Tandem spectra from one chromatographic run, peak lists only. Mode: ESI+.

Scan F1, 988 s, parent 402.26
mz,intensity
402.36,25
402.26,999
402.20,45
400.35,36
400.32,37
399.24,50
396.78,37
386.70,39
365.30,53
359.00,43
354.86,40
340.34,40
337.21,44
325.87,46
307.86,35
307.17,57
306.64,52
283.25,51
278.80,40
265.95,36
260.99,51
230.97,36
157.06,50
151.86,52
71.51,37
61.63,45

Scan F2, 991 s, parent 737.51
mz,intensity
737.70,26
737.50,999
737.41,15
737.27,23
734.75,14
733.47,25
716.73,24
716.50,20
662.27,23
660.09,23
625.17,23
616.23,24
609.00,22
600.51,24
574.63,21
570.12,22
536.93,19
507.02,23
493.34,19
445.62,28
437.23,20
427.31,22
390.07,21
329.25,21
296.24,29
220.93,20
145.50,21
120.96,20

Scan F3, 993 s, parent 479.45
mz,intensity
479.44,999
479.31,73
479.27,57
477.30,168
476.69,51
475.29,60
463.43,141
462.43,249
461.43,502
423.38,59
423.36,84
422.35,76
422.10,49
421.40,56
421.36,80
393.54,51
354.68,76
339.19,55
321.32,83
317.97,62
300.43,60
282.26,49
278.21,62
259.03,50
249.18,50
226.14,49
225.14,148
225.05,57
207.14,55
185.08,61
183.18,56
169.08,51
125.11,145
113.76,62
77.80,88
63.61,49

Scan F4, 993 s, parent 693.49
mz,intensity
693.48,999
693.21,52
691.45,49
690.65,36
678.63,47
666.18,47
643.73,49
633.45,63
632.44,60
530.07,52
515.17,52
493.28,52
476.04,51
417.83,70
403.31,69
403.27,45
388.19,52
358.79,52
318.17,48
309.27,61
301.15,52
299.03,60
293.22,56
262.09,60
219.16,61
210.41,58

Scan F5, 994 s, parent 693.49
mz,intensity
693.72,20
693.48,999
693.39,26
691.48,23
691.26,17
657.44,29
639.69,30
619.93,20
604.37,20
589.46,20
577.84,24
542.70,20
536.29,26
504.23,21
498.00,22
491.84,22
489.05,20
450.47,34
386.24,20
373.84,33
368.22,17
365.15,21
337.93,29
324.82,21
315.15,21
226.94,21
146.01,20
134.62,25
112.96,21

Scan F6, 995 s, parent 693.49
mz,intensity
693.60,23
693.47,999
693.39,17
689.53,26
670.97,18
670.58,17
666.92,20
658.38,20
656.73,19
654.73,16
632.93,19
632.55,17
632.02,17
629.72,25
578.86,17
556.94,19
543.13,18
512.09,18
511.82,17
487.54,18
463.67,21
430.68,21
376.20,19
368.22,18
311.32,19
295.02,24
291.23,20
286.95,16
234.14,17
226.95,25
220.93,17
193.10,17
181.09,27
163.70,21
158.96,20
114.05,17

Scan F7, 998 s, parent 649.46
mz,intensity
649.72,25
649.60,15
649.45,999
649.36,19
646.50,19
645.50,20
638.84,18
636.62,22
635.90,25
631.68,24
619.94,20
607.50,20
604.99,21
540.11,23
532.15,20
511.79,20
496.97,28
487.67,20
476.78,23
457.81,19
442.80,19
419.25,25
401.52,20
399.15,20
390.79,19
378.10,25
338.35,22
324.22,19
319.14,22
311.30,23
305.24,20
301.25,24
282.75,21
263.06,26
238.22,21
230.87,21

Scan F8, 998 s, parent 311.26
mz,intensity
311.25,999
309.24,53
309.21,59
309.13,175
292.14,74
263.33,101
214.08,93
206.89,76
205.86,93
187.56,110
183.16,139
152.34,82
133.33,74
96.79,74

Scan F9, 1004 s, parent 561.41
mz,intensity
561.49,40
561.39,999
561.16,45
559.64,36
559.44,36
559.40,41
559.21,37
558.40,48
546.50,40
546.05,42
542.73,38
541.37,45
536.88,35
522.84,47
520.09,51
512.40,35
501.28,35
485.25,47
462.27,41
462.17,48
406.23,43
396.80,38
376.75,37
362.92,34
336.97,35
327.45,36
321.25,36
311.24,39
293.21,48
291.15,47
252.19,56
209.65,43
196.10,38
173.08,50
158.97,40
151.07,41

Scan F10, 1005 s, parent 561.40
mz,intensity
561.48,16
561.40,999
561.32,13
561.11,19
559.38,19
559.32,13
558.02,13
533.46,13
505.65,14
460.48,13
460.00,15
440.45,15
409.77,16
409.58,12
409.27,14
408.62,14
405.41,17
399.26,17
388.26,13
385.34,15
376.15,16
356.34,13
349.54,16
336.95,13
311.25,12
307.18,12
289.63,12
283.19,15
274.99,14
273.18,12
250.17,14
208.90,14
175.08,12
174.18,13
167.87,13
102.52,13

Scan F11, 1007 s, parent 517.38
mz,intensity
517.37,999
515.50,61
515.37,66
515.26,61
514.35,72
506.36,64
497.36,68
496.08,68
494.45,63
481.17,63
475.18,72
435.24,72
427.49,61
421.23,63
418.36,72
364.97,92
362.93,113
362.62,82
361.43,66
355.03,61
339.27,63
338.12,74
329.56,79
319.00,64
315.14,61
309.19,69
304.11,56
242.92,71
235.18,77
224.99,56
195.09,58
195.05,69
173.08,85
129.99,79
109.99,79
106.31,60

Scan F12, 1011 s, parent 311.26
mz,intensity
311.26,999
311.22,40
311.13,8
309.72,12
309.20,238
309.13,15
305.68,8
298.20,9
294.19,9
292.62,10
289.97,9
283.91,8
274.07,9
269.29,9
262.88,8
262.18,9
258.23,8
258.18,9
248.16,8
239.19,9
227.11,9
204.96,9
203.00,8
144.99,8
114.04,10

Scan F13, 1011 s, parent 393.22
mz,intensity
393.30,51
393.21,999
391.20,70
376.04,57
373.30,75
361.74,57
347.25,65
340.42,59
335.15,72
329.25,65
318.91,84
305.12,73
303.07,76
295.33,61
291.23,72
282.62,75
277.12,104
255.89,89
243.38,69
242.49,70
233.07,67
211.40,64
199.08,57
181.12,56
155.04,62
149.13,57
149.03,56
136.59,56
111.42,56

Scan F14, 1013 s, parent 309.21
mz,intensity
309.20,999
309.14,23
307.26,15
307.16,34
306.16,17
301.15,11
292.17,11
279.93,12
263.20,12
261.40,16
257.03,15
247.15,13
240.55,11
236.25,12
233.81,15
223.90,12
221.15,13
217.86,12
208.02,11
197.42,13
186.71,12
184.57,12
183.92,12
172.70,13
172.20,15
165.05,11
151.04,14
149.02,16
143.20,11
133.51,11
126.23,12
105.92,12
105.10,12
101.32,14
97.16,13
69.24,14

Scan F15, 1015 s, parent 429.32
mz,intensity
429.42,40
429.38,37
429.32,999
429.16,37
427.36,64
427.31,54
427.27,35
408.37,41
400.28,35
385.19,46
385.08,32
384.00,33
368.34,35
362.92,45
301.19,32
299.28,42
288.18,44
276.17,33
231.66,35
226.94,36
217.94,53
204.01,49
195.18,35
192.10,40
188.09,38
158.96,37
151.15,44
145.78,37
138.92,39

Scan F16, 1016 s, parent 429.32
mz,intensity
429.43,44
429.32,999
429.23,55
429.15,44
429.02,45
427.35,81
427.29,43
411.81,71
393.04,47
392.79,43
390.37,42
373.32,45
371.04,45
364.26,62
352.97,46
328.00,43
324.33,49
323.23,55
309.87,45
303.19,42
279.75,43
268.78,61
263.10,58
226.92,43
193.33,50
180.28,46
178.00,43
165.05,54
160.66,52
159.09,49
144.99,47
141.04,60
109.06,52
87.18,42
77.41,44
68.61,43

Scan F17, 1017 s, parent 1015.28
mz,intensity
941.39,68
868.98,47
543.31,47
522.13,96
521.13,134
520.12,257
519.12,758
496.82,48
487.93,47
465.22,54
457.98,47
423.02,48
356.30,53
355.28,111
348.30,54
338.07,82
337.06,179
333.05,55
226.96,61
206.04,60
205.05,185
201.16,46
191.03,49
189.04,46
188.04,279
187.03,999
184.97,58
177.40,46
174.02,55
173.02,268
165.05,81
118.68,49
118.02,55
95.24,71
69.57,47
53.90,48

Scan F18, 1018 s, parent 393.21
mz,intensity
393.33,118
393.30,85
393.21,999
391.30,82
391.27,54
391.19,109
391.03,87
390.64,118
390.29,80
375.31,87
368.08,85
347.26,91
336.99,105
333.21,91
329.24,100
327.69,96
297.24,147
297.16,85
292.27,89
276.17,103
270.17,114
267.19,100
266.25,89
255.01,109
254.36,80
173.11,87
163.04,85
156.89,89
155.14,80
51.61,91
49.17,103

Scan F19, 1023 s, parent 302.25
mz,intensity
302.24,999
290.65,89
278.92,97
272.79,106
263.89,73
245.87,87
243.91,71
241.21,91
240.90,83
240.23,87
222.05,112
218.87,71
216.03,79
215.18,79
200.54,83
197.89,87
190.91,91
187.14,106
185.36,99
182.42,97
179.16,73
177.95,114
177.52,73
175.28,110
170.82,75
156.82,85
134.08,83
128.57,85
126.42,73
117.74,77
114.62,89
110.08,100
95.21,85
85.37,100
85.14,77
47.60,97

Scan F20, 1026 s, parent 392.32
mz,intensity
392.31,999
390.31,352
389.27,323
377.36,273
377.30,316
375.26,316
374.30,316
330.91,295
323.26,266
317.65,295
301.13,259
277.21,288
276.20,417
272.82,352
272.50,251
263.18,273
247.13,323
238.17,352
236.16,345
233.17,352
221.63,302
220.16,295
215.63,309
192.52,374
173.11,352
157.10,395
129.95,295
121.59,338
99.08,309
62.59,288

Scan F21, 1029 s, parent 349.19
mz,intensity
349.52,28
349.28,28
349.18,999
349.01,39
347.25,24
345.18,27
336.81,37
336.70,26
335.30,51
317.28,28
306.32,24
304.47,25
291.26,27
289.22,46
283.87,28
270.64,26
258.23,30
255.54,28
242.21,24
238.98,26
237.47,24
231.01,36
226.23,26
219.56,28
210.18,26
201.66,28
187.15,26
170.15,26
168.95,23
119.09,37
117.47,33
115.08,31
93.80,30
88.16,27
82.88,26
56.02,27

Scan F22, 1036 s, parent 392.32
mz,intensity
392.31,999
390.30,53
389.33,55
389.20,53
349.17,56
306.97,53
296.84,74
286.05,51
276.20,52
263.18,119
262.18,702
262.05,52
251.18,53
250.18,70
241.96,71
236.95,55
236.16,187
234.19,53
221.17,61
220.16,62
207.16,59
193.20,61
192.13,85
182.20,72
179.79,51
169.52,55
168.57,55
148.25,56
146.10,51
144.05,52
132.38,62
122.09,56
108.85,52
108.79,63
88.08,63
46.00,66

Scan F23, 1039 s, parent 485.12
mz,intensity
485.11,999
484.79,11
483.36,11
483.30,19
482.79,28
482.44,18
482.29,23
482.26,17
480.14,12
463.18,15
459.19,11
454.41,11
451.28,13
435.52,12
409.56,16
403.52,15
387.23,12
369.60,11
357.35,11
349.18,12
343.03,12
335.28,11
331.18,11
328.52,13
273.90,11
273.04,12
249.72,13
229.08,11
225.05,11
223.05,14
217.10,11
203.14,11
187.04,13
170.11,12
151.05,13
97.05,11

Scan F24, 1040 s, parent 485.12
mz,intensity
485.28,13
485.11,999
484.98,17
484.91,22
483.36,16
483.29,16
483.23,13
482.78,13
482.26,17
481.44,15
480.47,12
472.81,12
465.64,12
451.93,14
443.25,15
440.66,16
439.19,14
430.75,14
415.79,12
388.97,13
385.28,14
363.40,12
357.35,12
347.19,13
329.25,17
311.18,12
299.27,12
298.29,12
292.26,13
278.85,12
249.50,14
233.18,12
225.14,12
218.27,15
145.28,12
129.98,18

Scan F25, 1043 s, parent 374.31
mz,intensity
374.30,999
372.37,48
372.15,49
361.92,66
353.17,44
341.31,43
335.21,46
313.20,46
307.15,54
305.16,82
297.38,59
295.58,44
295.16,62
284.25,82
279.66,71
273.18,43
265.18,53
260.88,48
251.36,67
234.22,49
231.95,67
212.17,68
178.15,59
158.97,154
157.36,45
155.10,59
153.54,50
150.55,49
140.08,49
130.99,44
119.15,50
115.05,55
106.86,44
47.17,62

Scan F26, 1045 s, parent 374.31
mz,intensity
374.30,999
374.21,18
372.29,24
372.17,24
371.26,18
367.09,17
362.37,18
342.14,18
329.24,22
310.26,30
309.19,19
306.74,21
305.86,17
305.16,22
302.84,25
279.44,23
275.20,27
266.90,24
258.58,18
257.17,16
254.51,17
250.96,16
238.90,20
233.47,17
220.48,19
215.60,21
210.08,21
195.12,20
180.53,24
173.59,17
173.08,19
155.48,19
148.12,20
127.14,16
120.52,20
84.46,19

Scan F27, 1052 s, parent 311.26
mz,intensity
311.25,999
311.21,75
311.18,71
309.74,52
309.21,246
309.16,94
309.13,157
299.61,70
299.15,92
273.39,103
273.18,63
270.18,75
265.38,91
262.87,70
261.44,73
247.91,73
245.15,71
237.23,75
223.17,66
209.15,61
198.13,71
195.43,82
193.09,91
187.40,68
164.83,80
128.11,77
126.97,61
118.90,82
117.37,65
115.96,71
84.09,75
45.99,65

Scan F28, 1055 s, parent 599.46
mz,intensity
599.45,999
597.44,28
597.22,37
596.37,34
595.42,34
553.33,28
551.10,34
541.41,28
538.54,30
530.89,37
490.35,32
488.43,30
471.72,29
464.67,33
451.27,30
437.39,33
403.31,34
401.29,32
393.62,32
374.30,28
351.34,37
343.09,33
301.14,32
281.55,29
272.20,31
255.94,34
251.55,37
226.96,44
220.93,30
187.01,27
165.11,31
158.11,33
122.20,33

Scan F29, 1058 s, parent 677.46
mz,intensity
677.44,999
675.64,74
675.59,72
675.52,152
662.57,76
657.66,72
644.41,89
633.48,103
612.83,80
542.79,93
519.47,87
508.34,97
501.83,115
477.13,97
450.23,74
416.28,72
404.16,74
403.28,95
394.32,84
393.29,80
371.17,76
369.23,74
312.29,78
311.25,68
303.24,76
295.15,89
294.94,70
284.18,80
265.96,89
250.18,76
200.95,87
189.05,132
181.08,89
177.96,111
158.97,111
127.54,89

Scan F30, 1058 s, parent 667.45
mz,intensity
665.43,91
665.33,100
656.11,85
636.40,107
635.90,105
622.47,103
622.44,107
621.43,192
608.41,87
601.44,118
601.19,100
600.64,94
600.45,549
599.45,999
599.36,203
505.40,103
503.53,85
497.27,96
465.24,149
438.40,82
430.91,89
407.21,89
388.31,103
341.11,96
316.93,91
311.28,89
226.95,94
225.04,94
217.09,114
197.00,116
170.77,125
162.94,94
158.96,114
143.38,91
128.99,87
73.87,103

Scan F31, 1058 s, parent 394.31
mz,intensity
394.30,999
394.21,896
391.93,295
391.26,240
379.39,229
379.13,251
370.24,235
368.32,202
363.40,213
363.30,311
360.08,213
356.34,262
351.86,273
337.28,246
326.26,213
322.30,273
307.84,213
304.26,224
271.21,268
266.10,273
263.80,207
251.17,273
237.07,246
236.88,218
221.68,268
195.02,284
180.07,240
166.99,213
155.34,295
149.03,278
148.13,284
137.75,268
110.01,207
105.09,224
97.96,207
87.82,306

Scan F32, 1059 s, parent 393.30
mz,intensity
393.56,55
393.36,66
393.29,707
393.21,999
393.16,94
391.68,50
391.30,48
390.30,45
388.09,55
382.24,67
379.31,58
375.32,53
344.34,49
335.20,53
334.28,50
314.04,57
296.51,76
230.65,65
198.04,48
197.07,55
191.68,71
149.02,120
128.64,49
117.39,62
116.59,62
106.93,71
87.15,81
65.49,72

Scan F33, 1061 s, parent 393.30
mz,intensity
393.30,871
393.21,999
393.10,78
391.60,53
391.32,51
391.29,46
391.18,114
376.14,48
375.28,40
366.33,44
360.54,43
358.08,57
347.20,87
339.98,67
329.23,59
316.98,43
305.17,51
289.21,44
279.16,47
260.54,42
217.77,42
189.35,53
174.72,73
156.09,42
150.03,43
142.78,47
141.19,48
134.11,63
91.65,47
67.76,65
47.57,57

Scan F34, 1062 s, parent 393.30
mz,intensity
393.30,667
393.21,999
391.28,63
390.34,63
384.01,72
370.89,77
366.42,71
346.86,61
328.76,69
322.28,71
288.69,55
279.28,71
275.37,69
267.14,71
257.71,67
251.34,54
223.87,58
207.14,63
201.95,54
155.96,58
152.05,58
151.12,66
149.02,54
115.97,66
115.15,58

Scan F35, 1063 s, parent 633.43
mz,intensity
633.42,999
631.42,158
623.95,96
621.90,75
599.51,87
577.72,75
514.37,87
497.36,81
463.97,79
432.97,104
432.88,62
430.91,56
365.11,77
363.95,77
362.94,150
355.71,98
344.13,85
337.12,96
329.20,73
327.10,81
301.22,79
299.20,104
299.15,87
251.23,102
243.93,83
232.88,106
226.94,210
200.96,89
200.17,102
194.96,96
174.96,87
158.96,135
155.15,89
102.87,81
84.72,102

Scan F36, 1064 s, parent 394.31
mz,intensity
394.30,522
394.21,999
392.72,170
391.95,219
379.30,170
361.46,201
357.17,241
356.32,165
348.19,187
346.56,156
344.62,178
342.83,192
338.13,219
300.30,165
298.95,227
281.27,187
281.17,214
275.90,223
258.75,254
250.17,178
239.08,170
221.38,259
217.69,156
211.15,205
200.95,187
199.72,187
185.01,187
173.07,196
152.03,156
150.31,156
122.00,178
92.13,196

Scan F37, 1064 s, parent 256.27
mz,intensity
256.26,999
256.09,47
256.06,67
254.01,60
236.30,54
235.90,59
218.91,47
208.97,59
206.16,66
203.16,60
179.23,60
177.11,64
175.15,59
141.27,76
134.04,50
133.47,55
133.14,48
133.08,51
130.12,50
113.59,66
100.07,86

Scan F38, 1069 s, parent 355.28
mz,intensity
355.37,37
355.28,999
355.19,46
353.26,44
339.35,50
338.37,48
338.34,199
337.19,38
336.32,40
336.03,44
335.85,49
335.22,39
327.20,46
321.31,70
318.29,36
303.28,38
296.34,47
284.68,48
280.50,41
278.98,37
274.62,48
254.26,38
240.42,47
228.00,49
226.95,42
216.92,38
198.19,48
193.19,44
184.89,38
184.39,51
181.83,45
156.14,43
141.98,42
114.96,41
97.10,45
95.24,42

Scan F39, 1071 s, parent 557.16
mz,intensity
557.50,59
557.36,108
557.15,999
557.09,89
555.35,287
554.87,55
554.52,62
554.42,73
543.31,57
535.60,53
526.83,58
524.36,53
518.97,73
502.41,53
501.49,58
486.98,55
455.31,81
454.92,51
443.50,57
430.90,71
423.01,57
374.98,57
372.18,54
371.10,53
353.91,68
337.15,57
333.95,63
301.13,60
281.59,55
271.20,98
268.95,64
228.20,75
226.96,51
167.04,55
146.11,59
127.97,80

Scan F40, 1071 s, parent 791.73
mz,intensity
791.80,120
791.72,999
791.56,70
791.51,70
789.79,77
789.49,72
787.89,74
771.70,85
763.13,105
728.91,112
728.79,81
721.47,112
660.80,52
627.48,79
490.84,77
461.96,74
452.83,77
426.39,74
422.78,95
403.27,72
400.90,105
397.24,74
393.30,85
365.21,97
275.50,81
264.90,85
226.95,182
158.96,66
158.96,77

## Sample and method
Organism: Peltigera hymenina (lichen)
MS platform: maXis
Study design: Surface scrapes from 110 spots of a single Peltigera lichen piece were extracted and analysed by LC-MS/MS to map small molecules and assign them to the microbial producers. The runs are spatial samples of one specimen, with no treatment groups.
Sample: method: UHPLC C18, Maxis Q-TOF, positive ESI; extract: 50:50 acetonitrile/water; material: lichen surface scrape
Data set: Peltigera sp Lichen Average Surface Scrape
